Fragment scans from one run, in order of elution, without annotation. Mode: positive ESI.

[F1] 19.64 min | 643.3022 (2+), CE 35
247.184=29 | 257.353=37 | 283.241=28 | 317.031=70 | 321.857=28 | 348.449=36 | 354.654=28 | 367.343=61 | 371.217=33 | 385.325=33 | 397.313=70 | 399.315=42 | 413.071=92 | 429.396=51 | 430.234=33 | 431.444=56 | 448.044=107 | 449.304=68 | 465.773=28 | 467.141=103 | 470.996=37 | 478.228=58 | 495.146=41 | 513.518=87 | 528.300=36 | 565.162=34 | 585.163=31 | 588.923=49 | 598.939=144 | 607.194=114 | 615.360=37 | 625.212=999 | 626.068=48 | 675.489=46 | 800.060=40 | 1074.647=45

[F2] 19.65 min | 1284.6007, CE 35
444.202=21 | 559.279=11 | 570.458=14 | 588.326=47 | 606.381=278 | 648.429=17 | 666.396=30 | 732.438=14 | 750.439=19 | 768.443=165 | 828.427=41 | 930.417=15 | 1062.535=47 | 1092.525=41 | 1122.336=22 | 1152.425=41 | 1188.486=12 | 1206.411=95 | 1224.423=999 | 1266.582=110

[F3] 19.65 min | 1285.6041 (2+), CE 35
444.276=35 | 570.303=13 | 588.384=67 | 589.320=21 | 606.405=259 | 607.459=112 | 648.320=18 | 649.369=15 | 666.233=39 | 667.436=14 | 721.413=11 | 732.308=10 | 750.214=32 | 751.447=33 | 768.402=117 | 769.484=150 | 828.410=32 | 829.464=26 | 900.534=11 | 1045.527=11 | 1062.522=22 | 1063.355=35 | 1092.633=30 | 1093.576=33 | 1122.381=44 | 1123.411=27 | 1152.331=13 | 1153.403=18 | 1188.521=10 | 1189.559=15 | 1206.546=45 | 1207.563=74 | 1224.466=471 | 1225.462=999 | 1266.803=85 | 1267.534=103

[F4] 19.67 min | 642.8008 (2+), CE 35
195.066=139 | 247.004=72 | 283.192=67 | 293.172=75 | 361.352=94 | 376.112=66 | 397.233=264 | 398.262=170 | 407.283=78 | 425.496=142 | 429.147=279 | 430.162=999 | 431.268=88 | 436.245=114 | 437.288=110 | 448.109=73 | 449.415=169 | 462.920=73 | 478.699=207 | 480.296=135 | 496.057=72 | 541.258=100 | 582.218=165 | 588.230=92 | 598.083=83 | 599.133=177 | 606.146=350 | 611.394=63 | 613.536=278 | 614.377=549 | 615.377=85 | 624.336=823 | 625.314=786 | 628.622=113 | 792.412=80 | 801.177=147

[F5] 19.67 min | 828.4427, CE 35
435.243=14 | 507.326=20 | 519.218=32 | 606.233=59 | 666.371=30 | 721.353=23 | 732.460=11 | 750.381=96 | 768.338=999 | 810.444=90

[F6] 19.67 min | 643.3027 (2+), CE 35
247.313=24 | 299.158=33 | 339.060=30 | 361.238=33 | 364.451=22 | 379.032=41 | 413.268=36 | 415.526=29 | 429.222=42 | 430.328=30 | 431.461=62 | 436.504=40 | 438.326=22 | 450.214=31 | 478.266=27 | 481.106=44 | 497.064=40 | 513.365=35 | 555.096=20 | 582.342=22 | 589.756=29 | 590.843=23 | 596.625=90 | 597.263=21 | 598.660=116 | 611.153=32 | 614.964=24 | 616.731=20 | 620.921=20 | 625.250=999 | 626.262=40 | 631.222=38 | 758.346=31 | 785.374=21 | 802.426=62 | 875.722=36

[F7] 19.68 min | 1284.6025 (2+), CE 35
444.206=22 | 559.334=24 | 570.288=19 | 588.438=72 | 606.349=383 | 648.293=25 | 666.282=64 | 732.349=17 | 750.431=48 | 768.362=261 | 810.421=34 | 828.403=59 | 900.386=13 | 930.444=21 | 960.356=11 | 1044.396=13 | 1062.433=40 | 1092.254=35 | 1122.317=47 | 1152.381=28 | 1206.425=115 | 1224.458=999 | 1266.521=131

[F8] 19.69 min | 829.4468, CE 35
508.294=12 | 519.362=12 | 520.299=20 | 606.321=20 | 607.277=64 | 667.340=43 | 722.384=28 | 750.879=22 | 751.488=94 | 768.827=293 | 769.481=999 | 811.378=116

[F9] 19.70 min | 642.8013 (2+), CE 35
195.091=75 | 299.289=74 | 363.401=53 | 397.231=106 | 399.285=61 | 429.315=223 | 430.306=422 | 431.275=135 | 443.208=114 | 448.258=128 | 455.447=58 | 461.434=100 | 467.245=59 | 468.401=58 | 473.325=58 | 478.342=160 | 479.322=101 | 480.286=258 | 541.236=60 | 555.530=64 | 567.118=72 | 578.444=52 | 582.244=62 | 585.512=62 | 589.026=58 | 596.572=82 | 598.406=121 | 599.180=49 | 606.180=51 | 607.266=56 | 610.340=120 | 614.359=446 | 615.431=87 | 624.308=671 | 625.247=999 | 794.713=96

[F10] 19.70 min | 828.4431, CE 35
507.173=23 | 519.305=24 | 606.238=76 | 666.273=85 | 721.383=22 | 750.353=107 | 768.354=999 | 810.378=112

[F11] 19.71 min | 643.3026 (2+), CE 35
209.223=34 | 229.150=32 | 236.295=26 | 361.209=31 | 363.219=39 | 373.766=33 | 411.269=30 | 413.362=39 | 414.448=28 | 431.185=29 | 443.298=48 | 450.410=37 | 478.255=57 | 480.276=36 | 481.357=34 | 485.223=54 | 513.326=29 | 527.710=35 | 530.407=34 | 541.420=50 | 555.247=41 | 558.029=50 | 558.689=46 | 567.444=35 | 581.281=31 | 585.451=65 | 595.603=43 | 599.138=97 | 601.500=38 | 611.270=29 | 612.420=69 | 613.280=69 | 615.191=103 | 625.302=999 | 788.561=52 | 907.307=28

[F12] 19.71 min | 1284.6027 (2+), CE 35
444.202=21 | 559.352=10 | 588.376=92 | 606.407=358 | 648.315=35 | 666.325=55 | 721.356=12 | 750.367=52 | 768.378=259 | 810.489=36 | 828.329=71 | 912.463=16 | 930.485=29 | 1044.296=16 | 1062.446=73 | 1074.586=16 | 1092.448=48 | 1104.328=17 | 1122.381=84 | 1152.392=29 | 1206.384=106 | 1224.457=999 | 1266.447=109

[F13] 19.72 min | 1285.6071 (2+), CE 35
444.281=52 | 559.233=33 | 588.240=115 | 589.374=42 | 606.388=610 | 607.342=295 | 648.318=72 | 649.323=31 | 666.420=95 | 667.458=47 | 750.401=98 | 751.469=44 | 768.370=383 | 769.413=244 | 810.319=39 | 828.366=134 | 829.355=55 | 930.429=31 | 931.460=30 | 1062.342=144 | 1063.477=125 | 1092.469=30 | 1093.390=33 | 1104.471=37 | 1122.330=567 | 1123.378=271 | 1153.237=40 | 1203.796=65 | 1206.383=84 | 1207.505=147 | 1224.406=999 | 1225.414=992 | 1266.453=117 | 1267.415=172 | 1446.397=42 | 1447.575=37

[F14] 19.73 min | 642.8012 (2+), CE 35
195.133=73 | 254.077=47 | 292.342=51 | 318.092=83 | 319.147=73 | 337.259=44 | 347.257=69 | 369.363=83 | 391.210=42 | 398.044=56 | 406.366=69 | 413.499=52 | 428.988=122 | 430.255=707 | 431.269=132 | 449.499=58 | 467.234=99 | 477.979=208 | 480.283=93 | 488.842=45 | 503.272=57 | 505.304=46 | 520.415=69 | 521.309=59 | 542.369=61 | 550.386=45 | 562.374=74 | 567.256=52 | 598.320=165 | 606.324=179 | 607.546=49 | 610.122=133 | 614.315=687 | 615.356=172 | 624.241=999 | 625.345=919

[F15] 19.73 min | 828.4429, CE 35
435.298=11 | 507.248=21 | 519.307=31 | 606.256=115 | 666.406=176 | 721.394=26 | 750.496=113 | 768.331=999 | 810.348=105

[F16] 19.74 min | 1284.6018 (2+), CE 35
435.138=10 | 444.385=40 | 559.284=28 | 570.384=17 | 588.331=62 | 606.356=327 | 648.321=30 | 666.340=56 | 721.298=15 | 750.465=27 | 768.384=232 | 810.374=20 | 828.232=52 | 828.857=12 | 900.359=14 | 930.366=23 | 990.394=13 | 1062.333=81 | 1092.464=32 | 1104.383=15 | 1122.323=124 | 1152.396=29 | 1206.497=106 | 1224.362=999 | 1266.486=135

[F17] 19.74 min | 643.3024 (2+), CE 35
297.429=34 | 325.381=28 | 339.377=31 | 371.181=23 | 395.676=23 | 430.267=35 | 431.236=150 | 433.334=28 | 436.424=30 | 449.280=22 | 450.472=35 | 452.175=59 | 464.368=33 | 477.345=28 | 481.065=74 | 485.456=52 | 492.427=33 | 501.170=63 | 516.400=65 | 529.525=41 | 537.532=22 | 552.942=57 | 562.137=33 | 576.467=38 | 585.560=56 | 586.377=48 | 597.135=36 | 599.323=113 | 603.922=31 | 607.142=172 | 613.059=25 | 615.305=92 | 616.352=28 | 622.145=41 | 625.387=999 | 716.929=38

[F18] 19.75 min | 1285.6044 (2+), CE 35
444.259=70 | 445.338=21 | 504.377=32 | 559.225=21 | 588.390=93 | 589.372=61 | 606.350=510 | 607.346=225 | 648.366=45 | 666.286=54 | 667.203=35 | 721.285=25 | 750.360=44 | 751.490=31 | 768.419=319 | 769.441=183 | 811.409=23 | 828.217=72 | 829.290=60 | 900.210=21 | 930.332=25 | 1062.312=147 | 1063.342=80 | 1092.457=45 | 1093.494=45 | 1122.393=576 | 1123.424=298 | 1153.609=33 | 1204.000=41 | 1206.428=77 | 1207.528=94 | 1224.451=836 | 1225.548=999 | 1266.545=100 | 1267.492=129 | 1447.544=26

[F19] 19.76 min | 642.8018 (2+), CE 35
261.224=100 | 292.932=64 | 397.217=95 | 412.945=186 | 427.765=45 | 429.299=194 | 430.238=351 | 431.292=99 | 436.270=48 | 445.426=41 | 448.354=97 | 449.376=102 | 455.382=143 | 478.100=102 | 479.645=67 | 480.301=134 | 497.082=43 | 504.220=39 | 513.014=75 | 552.324=60 | 555.518=39 | 567.421=49 | 571.687=58 | 592.154=83 | 598.392=101 | 606.179=100 | 609.413=42 | 610.393=205 | 614.349=488 | 615.287=193 | 622.393=60 | 624.347=999 | 625.437=885 | 763.621=39 | 800.973=40 | 850.604=56

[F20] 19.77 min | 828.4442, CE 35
507.312=23 | 519.333=26 | 588.301=10 | 606.341=80 | 666.239=167 | 721.335=13 | 750.342=55 | 768.384=999 | 810.320=66

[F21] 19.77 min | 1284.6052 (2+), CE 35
444.246=26 | 570.386=13 | 588.479=51 | 606.311=301 | 648.444=31 | 666.235=36 | 750.470=23 | 768.341=186 | 810.348=18 | 828.389=49 | 930.208=16 | 1062.442=52 | 1092.513=46 | 1122.378=80 | 1152.565=16 | 1206.464=56 | 1224.466=999 | 1266.444=94

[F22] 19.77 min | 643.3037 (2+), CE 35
196.148=25 | 304.198=21 | 322.259=33 | 325.335=23 | 341.167=24 | 371.135=20 | 399.247=21 | 413.230=80 | 416.407=20 | 431.477=22 | 443.329=32 | 468.420=29 | 478.218=23 | 481.168=104 | 481.857=50 | 491.607=29 | 520.202=21 | 525.513=20 | 527.525=20 | 546.307=19 | 553.272=29 | 559.779=33 | 566.943=21 | 585.240=48 | 588.821=36 | 595.194=49 | 599.194=41 | 607.498=25 | 610.121=23 | 611.359=30 | 615.307=56 | 616.094=23 | 617.161=35 | 625.236=999 | 815.591=21 | 850.246=44

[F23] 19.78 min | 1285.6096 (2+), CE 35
444.328=24 | 541.613=12 | 559.162=14 | 588.491=27 | 589.411=24 | 606.369=256 | 607.440=209 | 648.418=14 | 649.293=11 | 666.404=41 | 667.433=32 | 732.723=14 | 751.459=15 | 768.347=124 | 769.363=100 | 811.335=16 | 828.391=36 | 829.430=21 | 931.596=13 | 1062.374=67 | 1063.421=55 | 1092.510=23 | 1093.541=40 | 1122.380=236 | 1123.494=88 | 1152.474=18 | 1153.462=22 | 1206.419=28 | 1207.310=55 | 1207.952=14 | 1224.562=568 | 1225.496=999 | 1266.586=57 | 1267.563=131

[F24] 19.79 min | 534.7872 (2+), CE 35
191.140=85 | 209.514=122 | 210.182=45 | 265.345=35 | 279.076=21 | 286.590=23 | 294.218=20 | 316.157=27 | 323.301=41 | 340.099=23 | 354.308=57 | 356.106=31 | 358.310=28 | 370.729=92 | 371.968=160 | 377.276=34 | 387.213=291 | 397.258=41 | 413.228=27 | 432.004=44 | 446.179=50 | 456.947=34 | 469.460=27 | 474.864=32 | 476.542=34 | 488.314=32 | 494.983=21 | 498.566=39 | 499.207=55 | 509.771=22 | 516.208=479 | 517.201=999 | 521.045=45 | 594.232=86 | 600.438=44 | 1030.439=24

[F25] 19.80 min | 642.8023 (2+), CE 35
195.108=53 | 293.077=44 | 299.063=33 | 337.405=52 | 339.399=40 | 357.259=37 | 370.540=49 | 398.190=62 | 410.957=94 | 413.385=90 | 429.314=259 | 430.327=544 | 431.325=125 | 437.202=37 | 440.148=51 | 443.690=37 | 448.186=144 | 449.356=69 | 455.193=49 | 463.312=38 | 467.133=54 | 469.247=35 | 478.347=36 | 504.417=34 | 511.436=33 | 534.343=34 | 598.224=90 | 599.389=34 | 606.112=141 | 607.221=35 | 609.983=37 | 611.027=36 | 614.152=345 | 615.426=151 | 624.326=999 | 625.300=712

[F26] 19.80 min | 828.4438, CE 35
435.263=17 | 507.225=21 | 519.250=27 | 606.299=98 | 666.365=174 | 750.530=63 | 768.331=999 | 810.453=80

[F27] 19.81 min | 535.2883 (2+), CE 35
219.101=108 | 252.725=225 | 342.878=101 | 355.037=402 | 363.599=205 | 373.232=140 | 388.832=212 | 395.756=102 | 423.104=221 | 433.141=176 | 438.138=110 | 444.711=201 | 453.586=149 | 457.799=346 | 469.648=190 | 475.065=120 | 485.761=244 | 487.118=128 | 489.994=218 | 512.937=294 | 516.930=999 | 517.902=483 | 520.233=110 | 521.075=121 | 526.017=153 | 566.504=200 | 595.239=147 | 679.920=350 | 736.252=291 | 737.109=133 | 802.401=121 | 814.641=90 | 905.278=103 | 1030.589=281 | 1031.574=90 | 1032.682=132

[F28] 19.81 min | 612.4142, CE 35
196.185=11 | 197.143=23 | 366.330=17 | 369.215=19 | 397.313=35 | 398.364=78 | 399.335=86 | 400.375=76 | 425.795=10 | 432.193=11 | 436.083=12 | 437.233=21 | 438.230=18 | 439.291=30 | 448.219=10 | 449.135=33 | 450.240=129 | 451.246=163 | 565.259=13 | 577.038=21 | 580.206=59 | 592.423=30 | 594.414=999 | 595.347=18

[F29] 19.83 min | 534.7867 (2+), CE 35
191.030=119 | 192.020=48 | 209.107=190 | 210.270=192 | 257.968=61 | 267.127=31 | 278.983=40 | 294.179=34 | 308.313=32 | 354.189=158 | 359.231=39 | 369.476=48 | 370.885=211 | 372.065=533 | 387.247=314 | 395.193=39 | 396.366=38 | 447.886=56 | 449.453=125 | 452.136=32 | 456.131=37 | 459.107=67 | 476.393=32 | 489.140=38 | 490.242=33 | 498.383=148 | 514.164=53 | 516.243=724 | 517.216=999 | 525.438=38 | 594.213=159 | 654.327=33 | 671.259=31 | 708.467=32 | 802.493=33 | 1048.607=36

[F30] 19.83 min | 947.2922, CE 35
287.123=25 | 299.126=16 | 315.114=57 | 331.133=845 | 493.092=218 | 785.005=999

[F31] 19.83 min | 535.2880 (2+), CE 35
267.116=134 | 285.146=144 | 286.470=114 | 299.013=195 | 331.302=102 | 339.357=103 | 349.139=126 | 352.332=154 | 355.538=237 | 370.245=142 | 373.294=414 | 377.950=99 | 388.100=148 | 402.817=132 | 405.059=165 | 425.304=111 | 427.530=99 | 445.384=207 | 458.875=261 | 461.584=423 | 473.206=116 | 475.884=500 | 489.133=151 | 499.142=242 | 504.855=124 | 516.795=849 | 517.429=429 | 518.250=325 | 525.977=202 | 681.421=151 | 714.833=216 | 736.312=999 | 737.064=620 | 772.572=110 | 773.552=113 | 1030.453=305

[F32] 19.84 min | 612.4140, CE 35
197.042=12 | 238.156=15 | 355.340=15 | 366.296=18 | 367.180=31 | 368.120=24 | 369.231=17 | 370.185=47 | 397.006=56 | 398.281=145 | 399.400=172 | 400.217=107 | 413.044=11 | 432.126=14 | 436.061=14 | 437.380=39 | 438.242=22 | 439.299=31 | 448.308=48 | 450.325=218 | 451.345=256 | 483.547=13 | 493.023=14 | 538.264=11 | 546.501=11 | 547.154=14 | 563.488=14 | 576.315=30 | 577.369=14 | 579.724=35 | 580.366=108 | 592.584=53 | 594.343=999 | 595.325=26 | 604.359=13

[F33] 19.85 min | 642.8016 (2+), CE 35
194.926=85 | 382.040=58 | 394.283=45 | 397.151=56 | 398.168=90 | 413.208=160 | 429.290=256 | 430.154=300 | 431.231=77 | 435.492=43 | 436.268=44 | 448.272=94 | 449.200=55 | 462.181=61 | 467.152=54 | 471.356=48 | 478.450=221 | 480.338=116 | 494.324=100 | 501.267=54 | 505.102=44 | 543.354=49 | 555.270=55 | 570.196=52 | 588.382=42 | 598.292=64 | 606.095=184 | 607.271=85 | 610.148=98 | 611.131=103 | 614.327=651 | 615.387=97 | 624.237=999 | 625.352=835 | 629.478=171 | 633.060=123

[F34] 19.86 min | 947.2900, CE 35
287.107=24 | 299.135=21 | 315.121=55 | 331.094=871 | 475.232=12 | 493.060=249 | 785.025=999

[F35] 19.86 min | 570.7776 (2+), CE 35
264.185=11 | 307.333=24 | 362.135=11 | 381.274=13 | 390.199=21 | 399.117=12 | 408.393=101 | 440.435=26 | 441.339=10 | 449.062=13 | 449.687=18 | 452.677=11 | 474.494=13 | 482.820=43 | 483.754=11 | 491.930=46 | 492.638=22 | 506.337=95 | 514.160=11 | 514.837=11 | 527.720=18 | 534.309=47 | 539.224=30 | 539.856=39 | 541.534=999 | 542.397=50 | 552.201=57 | 553.277=10 | 561.549=185 | 562.457=42 | 620.519=11 | 666.395=12 | 729.625=12 | 785.396=11 | 802.651=16 | 1010.537=10

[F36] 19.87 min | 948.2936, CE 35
287.093=22 | 288.190=14 | 299.118=18 | 315.082=43 | 316.211=17 | 331.128=673 | 332.129=343 | 493.049=137 | 494.151=152 | 785.084=294 | 786.130=999

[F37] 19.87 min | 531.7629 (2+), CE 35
163.200=172 | 209.214=384 | 237.406=173 | 273.223=119 | 293.446=270 | 294.365=86 | 316.879=94 | 339.234=89 | 340.993=89 | 353.216=135 | 368.208=173 | 370.815=500 | 371.468=235 | 413.696=82 | 433.685=110 | 443.348=165 | 461.437=114 | 466.382=285 | 467.407=108 | 471.691=91 | 474.634=225 | 479.104=222 | 480.515=166 | 487.494=126 | 497.236=254 | 501.177=85 | 514.537=148 | 515.161=999 | 523.726=79 | 524.769=118 | 550.645=145 | 635.588=141 | 680.273=96 | 809.457=80 | 936.451=103 | 965.410=179

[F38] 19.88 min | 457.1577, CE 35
137.112=189 | 199.122=50 | 223.233=119 | 238.235=277 | 253.146=55 | 277.239=70 | 281.296=143 | 284.096=47 | 285.085=91 | 291.143=63 | 295.054=999 | 307.034=604 | 308.723=215 | 315.188=61 | 325.077=585 | 336.022=229 | 337.005=50 | 360.922=107 | 364.149=133 | 367.271=143 | 368.953=59 | 374.963=205 | 400.372=89 | 401.328=85 | 402.286=134 | 405.910=74 | 409.294=207 | 410.024=97 | 411.221=170 | 412.280=36 | 413.277=83 | 414.153=157 | 420.036=168 | 429.192=129 | 439.485=541 | 440.308=77

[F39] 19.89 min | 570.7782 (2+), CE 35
192.132=10 | 235.347=14 | 255.157=22 | 273.197=12 | 334.888=15 | 347.142=31 | 380.114=12 | 408.463=53 | 409.378=14 | 440.003=12 | 457.717=27 | 464.148=24 | 479.193=11 | 483.290=22 | 491.662=74 | 492.463=59 | 505.920=112 | 507.300=18 | 513.928=13 | 514.529=19 | 526.127=25 | 534.279=19 | 535.253=12 | 539.590=66 | 541.562=999 | 542.774=21 | 548.693=11 | 550.731=14 | 552.234=50 | 553.081=11 | 558.210=16 | 561.342=102 | 562.020=36 | 692.825=16 | 801.548=12 | 872.619=13

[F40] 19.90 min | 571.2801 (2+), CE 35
161.005=18 | 263.670=20 | 346.884=41 | 351.362=10 | 373.092=12 | 387.619=17 | 389.345=12 | 391.624=10 | 398.149=19 | 408.079=20 | 409.181=103 | 410.595=30 | 426.915=27 | 440.943=19 | 443.178=19 | 445.609=12 | 465.197=11 | 468.353=12 | 475.101=12 | 501.472=23 | 506.333=61 | 507.430=12 | 509.798=14 | 525.902=30 | 539.178=26 | 541.900=999 | 542.900=22 | 549.034=35 | 553.065=68 | 556.335=17 | 561.946=95 | 666.376=20 | 816.622=18 | 913.576=29 | 1011.504=47

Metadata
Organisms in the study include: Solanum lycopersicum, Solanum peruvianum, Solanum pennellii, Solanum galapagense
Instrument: LTQ-FT (Thermo Fisher Scientific)
Run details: cultivar: LA0372; tissue: fruit; organism: Solanum peruvianum
Dataset: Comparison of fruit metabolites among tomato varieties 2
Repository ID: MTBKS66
